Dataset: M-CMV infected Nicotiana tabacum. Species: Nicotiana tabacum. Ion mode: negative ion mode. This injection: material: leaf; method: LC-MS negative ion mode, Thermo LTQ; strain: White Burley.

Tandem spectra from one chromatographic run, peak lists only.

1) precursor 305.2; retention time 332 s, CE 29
(261.3 12)
(269.3 15)
(287.2 999)

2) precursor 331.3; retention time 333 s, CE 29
(313.4 999)
(314.3 209)
(331.3 255)

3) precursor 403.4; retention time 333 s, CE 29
(148.9 107)
(149.9 12)
(295.3 12)
(311.5 13)
(313.4 778)
(314.4 143)
(331.2 166)
(332.4 34)
(385.4 19)
(387.3 999)
(388.3 305)

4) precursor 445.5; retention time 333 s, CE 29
(191.0 114)
(191.9 19)
(295.3 51)
(296.4 11)
(313.3 999)
(314.4 189)
(331.4 187)
(332.4 38)
(415.4 395)
(416.4 132)
(427.4 136)
(428.5 47)

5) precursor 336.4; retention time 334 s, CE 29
(128.2 59)
(259.4 62)
(264.5 48)
(279.9 102)
(290.0 86)
(291.4 60)
(293.9 54)
(306.0 46)
(309.3 59)
(315.4 296)
(316.7 111)
(317.4 999)
(318.4 246)
(319.5 351)

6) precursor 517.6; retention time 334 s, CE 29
(263.2 11)
(311.3 10)
(341.5 33)
(385.3 694)
(386.4 196)
(427.5 999)
(428.4 371)
(487.4 33)
(488.4 11)
(501.7 15)
(517.6 69)

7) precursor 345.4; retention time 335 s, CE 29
(313.3 999)
(314.2 224)
(331.3 285)
(332.2 76)

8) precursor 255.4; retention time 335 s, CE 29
(237.3 122)
(238.3 26)
(255.1 999)

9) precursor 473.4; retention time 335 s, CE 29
(205.2 156)
(206.1 36)
(267.1 45)
(268.2 12)
(416.3 7)
(443.4 33)
(444.5 13)
(457.4 155)
(458.3 182)
(459.4 40)
(473.3 999)

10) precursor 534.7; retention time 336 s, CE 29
(235.1 999)
(255.0 248)
(299.1 633)
(401.3 585)
(402.4 295)
(403.4 883)
(415.3 270)
(443.4 340)
(461.4 166)
(489.3 155)
(503.5 202)
(504.6 169)
(517.6 182)
(519.6 265)

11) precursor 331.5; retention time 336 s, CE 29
(313.2 999)
(314.3 246)
(331.2 242)

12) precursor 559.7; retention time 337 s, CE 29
(427.5 999)
(428.5 276)
(559.5 12)
